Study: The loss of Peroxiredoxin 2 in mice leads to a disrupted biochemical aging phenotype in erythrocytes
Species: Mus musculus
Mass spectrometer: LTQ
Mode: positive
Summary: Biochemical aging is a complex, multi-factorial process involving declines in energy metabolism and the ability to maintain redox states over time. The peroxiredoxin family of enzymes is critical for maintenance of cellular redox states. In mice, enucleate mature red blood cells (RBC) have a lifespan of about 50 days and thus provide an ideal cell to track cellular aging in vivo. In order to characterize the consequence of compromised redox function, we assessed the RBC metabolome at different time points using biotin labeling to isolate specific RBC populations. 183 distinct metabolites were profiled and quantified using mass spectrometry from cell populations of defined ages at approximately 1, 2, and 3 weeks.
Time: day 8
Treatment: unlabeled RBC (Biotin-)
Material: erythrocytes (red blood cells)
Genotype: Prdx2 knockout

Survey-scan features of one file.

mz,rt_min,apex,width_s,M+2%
146.2,0.53,1.0e6,6,-
119.0,0.53,1.4e5,4,-
136.9,0.53,1.3e5,4,-
150.9,0.54,3.2e5,4,-
164.9,0.54,1.1e5,4,-
149.0,0.54,1.3e5,4,-
166.1,0.54,1.0e5,4,-
138.2,0.54,8.0e4,4,-
166.8,0.55,2.5e5,4,-
105.0,0.55,2.0e5,4,-
120.9,0.55,1.9e5,4,-
138.9,0.55,1.5e5,4,-
133.0,0.57,1.5e5,4,-
147.1,0.57,6.8e5,3,-
462.7,0.63,2.5e5,4,24
494.6,0.63,1.7e5,4,-
478.7,0.63,2.7e5,3,24
546.6,0.63,2.6e5,3,23
614.6,0.63,2.3e5,3,20
410.6,0.63,2.2e5,3,22
530.6,0.63,1.9e5,4,17
494.7,0.63,1.8e5,3,-
598.6,0.63,1.7e5,4,26
698.5,0.63,1.7e5,2,-
682.6,0.63,1.5e5,3,-
766.5,0.63,1.4e5,3,-
446.8,0.63,1.3e5,4,-
714.5,0.63,1.2e5,3,-
750.5,0.63,1.2e5,4,30
514.7,0.63,1.1e5,4,29
834.5,0.63,1.1e5,2,-
646.5,0.63,1.1e5,2,-
426.7,0.63,1.1e5,4,22
734.5,0.63,8.8e4,4,-
782.4,0.63,8.0e4,3,-
850.4,0.63,7.7e4,3,-
107.0,0.64,1.2e6,4,9
123.0,0.64,5.5e5,4,-
258.8,0.64,4.2e5,4,19
168.8,0.64,4.1e5,4,-
242.9,0.64,3.9e5,4,11
326.7,0.64,3.9e5,4,17
152.9,0.64,3.6e5,4,-
159.0,0.64,3.5e5,5,-
310.8,0.64,3.5e5,4,-
342.7,0.64,2.7e5,3,-
274.8,0.64,2.5e5,3,-
630.5,0.64,2.1e5,3,26
206.9,0.64,1.9e5,4,-
562.6,0.64,1.7e5,3,-
378.7,0.64,1.5e5,4,8
666.6,0.64,1.3e5,4,-
193.0,0.64,1.1e5,4,-
358.7,0.64,9.0e4,3,-
125.0,0.64,9.0e4,5,-
344.8,0.64,8.3e4,3,-
580.5,0.64,8.1e4,3,-
510.6,0.64,7.4e4,3,-
189.2,0.65,2.5e6,2,26
227.0,0.65,3.5e5,4,-
294.9,0.65,1.8e5,4,-
211.1,0.65,9.2e4,3,-
416.9,0.65,8.0e4,2,-
175.0,0.65,9.0e5,4,7
197.0,0.65,8.3e4,2,-
203.1,0.65,7.9e4,2,-
300.8,0.65,7.6e4,2,23
104.1,0.66,6.8e6,1,5
121.0,0.66,1.1e5,1,-
126.0,0.66,1.4e5,2,-
133.1,0.66,8.5e4,3,-
147.1,0.67,6.1e5,2,-
210.1,0.67,3.4e5,3,-
226.1,0.67,2.0e5,3,-
99.2,0.67,1.0e5,5,-
131.0,0.67,9.5e4,6,-
120.1,0.68,1.2e5,2,-
397.0,0.68,1.1e5,3,-
184.1,0.68,1.0e5,2,-
277.0,0.68,8.9e4,2,-
472.0,0.68,7.5e4,4,-
162.1,0.68,2.4e6,2,-
285.9,0.68,1.2e6,3,4
148.1,0.68,5.0e5,2,-
285.1,0.68,3.1e5,4,-
472.7,0.68,2.3e5,3,-
339.1,0.68,2.1e5,2,9
355.9,0.68,1.7e5,4,-
117.0,0.68,1.0e5,7,-
268.1,0.68,7.4e4,3,-
170.0,0.69,1.1e6,3,4
356.9,0.69,5.7e5,2,5
201.9,0.69,4.3e5,2,-
205.1,0.69,3.9e5,4,-
152.1,0.69,3.5e5,3,4
374.8,0.69,3.5e5,3,6
169.2,0.69,2.8e5,3,-
356.1,0.69,1.8e5,4,-
187.9,0.69,1.4e5,3,-
219.9,0.69,1.4e5,2,-
338.3,0.69,1.0e5,3,-
187.2,0.69,1.0e5,2,-
373.9,0.69,9.1e4,3,-
193.2,0.69,8.0e4,2,-
118.1,0.70,1.7e6,2,-
176.1,0.70,1.8e5,2,-
279.0,0.70,1.0e5,10,-
146.1,0.73,1.2e6,2,-
132.1,0.74,4.6e5,2,-
116.1,0.76,8.9e5,2,-
162.1,0.76,8.3e4,2,-
230.1,0.79,9.2e5,3,5
457.1,0.79,1.7e5,4,-
459.1,0.79,8.3e4,3,14
160.1,0.90,2.7e6,2,1
118.1,0.98,3.9e5,2,-
219.1,1.00,8.9e4,2,-
204.1,1.05,9.6e6,2,1
170.0,1.09,1.1e7,2,1
338.8,1.09,2.3e5,2,-
348.1,1.10,2.2e6,2,3
694.7,1.10,1.8e5,2,-
153.0,1.13,3.8e7,2,5
304.7,1.13,9.1e5,2,12
304.0,1.13,2.6e5,1,-
338.0,1.13,5.6e5,2,9
150.1,1.14,8.1e5,2,-
151.1,1.14,1.8e5,2,-
308.1,1.16,2.1e7,2,6
614.7,1.16,1.5e6,1,13
921.7,1.16,6.1e5,1,-
114.1,1.16,2.5e5,2,-
923.6,1.16,1.5e5,1,-
920.9,1.16,8.8e4,1,-
251.1,1.16,7.8e4,1,-
123.0,1.17,7.1e6,1,1
105.1,1.17,1.0e5,1,-
104.1,1.17,9.0e4,2,-
148.1,1.17,8.1e4,1,-
137.1,1.18,3.8e5,2,-
664.0,1.24,4.4e5,2,5
262.1,1.25,3.1e5,2,3
210.0,1.25,8.1e4,5,22
248.1,1.26,1.5e5,2,5
202.2,1.27,3.1e5,2,-
124.1,1.30,1.3e6,3,1
278.9,1.30,1.1e5,4,-
129.1,1.30,7.9e4,3,-
107.1,1.31,7.2e5,3,1
138.9,1.31,3.7e5,3,-
130.1,1.32,3.0e5,2,-
147.0,1.32,2.0e5,2,-
248.1,1.32,8.8e4,1,-
185.2,1.34,4.1e5,2,-
327.9,1.34,1.5e5,3,-
370.9,1.34,9.8e4,2,11
705.3,1.34,9.6e4,1,-
307.2,1.35,2.0e7,1,1
186.1,1.35,1.1e7,2,1
613.2,1.35,7.6e6,1,16
920.7,1.35,2.0e5,2,-
309.9,1.35,7.8e4,1,-
182.1,1.36,2.9e5,2,-
359.4,1.36,7.6e4,2,-
428.9,1.36,7.5e4,1,-
388.2,1.40,7.6e4,3,-
238.1,1.40,9.3e4,2,-
218.1,1.43,1.3e6,1,2
322.1,1.44,9.0e4,2,-
132.1,1.46,8.7e5,2,2
177.1,1.48,1.2e5,2,-
138.2,1.50,1.1e5,2,-
268.0,1.50,1.9e5,2,-
135.1,1.51,4.5e7,2,1
268.8,1.51,1.6e6,2,1
132.1,1.52,1.1e6,2,-
262.1,1.53,8.4e4,2,16
126.1,1.54,2.0e5,2,-
124.1,1.59,9.0e4,20,-
152.1,1.63,1.4e5,7,-
182.1,1.64,1.2e5,2,-
168.1,1.67,1.2e5,9,-
100.1,1.67,8.8e4,2,-
191.1,1.70,9.8e4,2,-
191.1,1.79,1.5e5,2,-
232.1,1.84,1.6e5,2,-
174.1,1.86,2.7e7,2,1
347.0,1.86,7.8e5,2,2
234.0,1.86,8.0e4,7,-
567.9,1.86,7.5e4,2,-
172.3,1.86,1.4e5,2,-
346.1,1.86,1.2e5,2,-
247.1,1.87,8.2e4,2,-
166.1,1.88,8.6e5,2,-
100.1,1.90,4.7e5,2,-
226.0,1.98,1.9e5,2,6
212.0,1.98,1.2e5,9,-
231.1,1.98,1.0e5,2,-
195.1,1.99,1.1e5,34,-
195.9,2.02,1.3e5,65,-
220.1,2.04,3.0e5,2,6
205.1,2.08,1.2e5,2,14
279.9,2.13,1.1e5,3,-
129.1,2.18,8.5e4,3,-
210.1,2.22,1.8e7,2,2
419.0,2.22,1.0e6,2,5
417.9,2.23,1.2e5,2,-
298.1,2.24,1.2e5,2,-
205.1,2.25,2.1e5,2,-
256.0,2.26,7.7e4,3,-
270.0,2.27,2.2e5,1,-
316.2,2.27,1.2e5,2,7
130.2,2.30,9.3e5,8,-
240.0,2.32,1.2e5,5,-
114.1,2.49,8.8e5,2,-
201.0,2.50,7.4e4,2,-
314.1,2.51,1.8e5,2,7
198.0,2.57,1.1e5,2,-
197.0,2.58,3.2e5,2,-
261.1,2.59,1.1e5,2,-
169.1,2.60,4.0e6,2,-
170.1,2.60,9.7e5,2,-
187.0,2.60,6.1e5,2,-
191.1,2.60,3.0e5,2,-
359.0,2.60,1.7e5,2,-
336.7,2.60,1.4e5,2,-
359.9,2.60,9.9e4,2,9
192.1,2.60,8.3e4,2,-
358.1,2.60,7.8e4,2,-
186.0,2.61,2.1e6,2,-
168.2,2.61,9.4e5,2,-
185.1,2.63,9.7e6,2,-
201.8,2.63,3.1e6,2,-
368.8,2.63,2.5e6,2,3
368.1,2.63,8.7e5,2,-
207.1,2.63,3.9e5,2,-
390.9,2.63,3.5e5,2,4
385.6,2.63,2.5e5,2,6
475.0,2.63,9.3e4,2,-
456.2,2.63,7.5e4,3,-
457.1,2.64,6.7e5,2,13
291.7,2.65,1.1e5,2,-
358.1,2.69,1.6e5,2,5
200.0,2.74,5.0e7,2,-
202.0,2.74,1.6e7,2,1
398.7,2.74,1.1e6,2,-
400.8,2.74,6.9e5,2,12
593.5,2.75,1.5e5,2,27
186.0,2.80,9.3e4,12,-
388.1,2.84,8.2e4,2,12
402.1,2.86,1.3e5,2,6
656.6,2.90,1.0e5,4,6
486.4,2.95,1.5e5,2,-
244.0,2.95,1.1e7,2,-
246.0,2.95,1.0e7,2,1
488.6,2.95,2.4e5,1,-
490.6,2.95,1.2e5,2,-
487.8,2.95,8.0e4,2,-
260.2,2.97,2.3e5,2,-
195.1,2.98,1.0e5,47,-
197.0,2.99,2.0e5,2,-
214.0,2.99,1.2e5,2,-
195.9,2.99,2.4e5,12,-
446.2,3.00,1.1e5,2,-
182.1,3.09,7.6e4,3,-
299.1,3.11,7.0e5,2,11
490.2,3.13,7.5e4,2,2
239.1,3.17,7.4e5,2,-
234.0,3.18,1.4e7,2,2
217.1,3.18,7.9e6,2,2
449.5,3.18,1.2e6,2,3
454.8,3.18,1.1e6,2,4
275.9,3.18,1.3e5,3,-
348.1,3.18,7.9e4,2,15
139.2,3.18,1.4e5,3,-
442.0,3.24,1.4e5,2,11
327.0,3.27,3.6e5,2,14
124.1,3.36,7.8e4,21,-
173.0,3.40,1.1e5,12,-
151.1,3.40,1.7e6,2,-
166.1,3.54,1.0e5,3,-
199.0,3.55,5.1e6,2,2
204.1,3.55,4.3e5,2,-
446.9,3.55,1.0e5,3,-
383.9,3.55,7.4e4,2,-
198.0,3.56,1.5e7,3,-
181.1,3.56,7.2e6,2,-
197.3,3.56,2.4e6,2,-
182.2,3.56,2.0e6,2,3
377.5,3.56,6.5e5,2,-
378.7,3.56,3.1e5,2,-
361.6,3.56,2.4e5,2,-
360.7,3.56,2.2e5,2,-
445.9,3.56,1.6e5,3,-
382.8,3.56,1.5e5,3,-
417.3,3.56,9.5e4,4,-
240.0,3.56,9.0e4,3,-
203.1,3.56,1.4e6,3,-
180.2,3.56,9.4e5,2,-
136.2,3.56,2.1e5,4,-
359.8,3.56,1.4e5,2,-
594.9,3.56,9.3e4,2,-
179.2,3.56,8.4e4,3,-
593.9,3.56,8.0e4,2,-
580.0,3.56,7.9e4,3,19
135.1,3.57,6.5e5,4,-
202.1,3.57,1.7e5,2,-
376.3,3.57,1.2e5,2,-
445.0,3.57,1.1e5,2,-
124.1,3.60,8.2e4,40,-
322.1,3.62,1.3e5,2,-
394.4,3.65,7.9e4,2,-
315.9,3.77,9.5e4,2,23
150.1,3.79,1.3e6,3,-
151.1,3.79,5.1e5,7,-
167.0,3.79,1.6e5,3,-
173.0,3.79,1.1e5,92,-
172.2,3.79,9.1e4,3,-
149.0,3.80,1.3e5,5,-
378.0,3.82,1.5e5,2,-
377.0,3.82,1.2e5,2,-
379.0,3.82,7.7e4,2,15
254.0,3.82,1.8e5,2,13
854.6,3.90,1.4e5,2,-
361.1,3.91,1.5e5,2,5
206.0,3.93,1.2e5,2,-
319.9,3.95,1.4e5,2,-
288.2,3.95,3.4e6,2,2
318.9,3.95,2.5e5,2,-
324.3,3.95,1.3e5,6,-
302.1,3.95,9.2e4,2,-
301.1,3.95,8.0e4,2,-
186.1,3.97,8.4e4,40,-
190.1,3.97,7.9e4,4,-
478.3,4.09,1.0e5,3,9
342.1,4.17,3.0e5,2,6
212.0,4.18,1.3e6,2,-
213.0,4.18,3.6e5,2,-
195.1,4.18,2.9e5,2,-
211.3,4.18,2.4e5,3,-
195.9,4.18,1.9e5,66,-
217.1,4.18,1.5e5,2,-
254.0,4.18,9.9e4,2,-
278.2,4.23,1.3e7,1,2
591.0,4.23,1.0e5,2,-
592.0,4.23,7.5e4,1,-
709.8,4.24,8.1e4,3,-
450.1,4.24,1.3e6,2,5
455.2,4.24,1.1e6,2,4
433.3,4.24,1.3e5,2,10
666.2,4.27,2.9e5,2,11
302.3,4.31,9.1e4,2,-
314.2,4.35,1.0e5,2,-
420.1,4.51,7.5e4,2,-
470.1,4.52,3.6e6,2,5
475.2,4.52,1.4e6,2,5
453.2,4.53,3.5e5,2,6
926.6,4.53,1.0e5,2,-
394.2,4.53,1.4e5,2,-
226.0,4.58,8.8e5,2,5
231.1,4.58,9.0e4,2,-
225.4,4.58,1.7e5,2,-
209.1,4.58,1.5e5,2,-
490.0,4.59,1.5e6,2,5
495.1,4.59,3.0e5,2,6
473.2,4.59,1.4e5,2,-
514.1,4.59,1.0e6,2,9
316.3,4.60,4.0e5,2,4
330.9,4.62,1.9e5,2,-
331.9,4.62,9.8e4,2,14
426.1,4.63,1.2e5,2,-
223.0,4.69,6.6e5,2,-
245.1,4.69,9.3e4,2,-
567.8,4.71,7.8e4,2,-
585.5,4.73,1.1e5,1,-
727.1,4.73,8.0e4,2,-
440.1,4.73,7.7e4,2,14
810.8,4.74,1.6e5,2,-
595.0,4.74,1.5e5,2,-
594.2,4.74,1.1e5,2,-
445.3,4.74,1.0e5,2,21
738.1,4.74,7.5e4,2,-
603.1,4.74,2.0e5,2,-
604.0,4.74,1.3e5,2,10
856.3,4.74,1.2e5,3,-
611.9,4.75,1.7e5,3,-
760.2,4.75,1.6e5,2,-
612.8,4.75,1.3e5,2,-
484.2,4.75,8.1e4,3,-
771.2,4.76,1.4e5,2,-
621.5,4.76,1.3e5,2,-
796.9,4.76,7.5e4,2,-
937.4,4.76,3.6e5,7,-
629.4,4.76,2.6e5,1,-
630.3,4.76,2.0e5,2,-
750.1,4.76,1.9e5,5,-
620.5,4.76,1.8e5,3,-
959.9,4.76,1.4e5,3,-
946.6,4.76,1.0e5,3,-
782.3,4.76,9.7e4,3,-
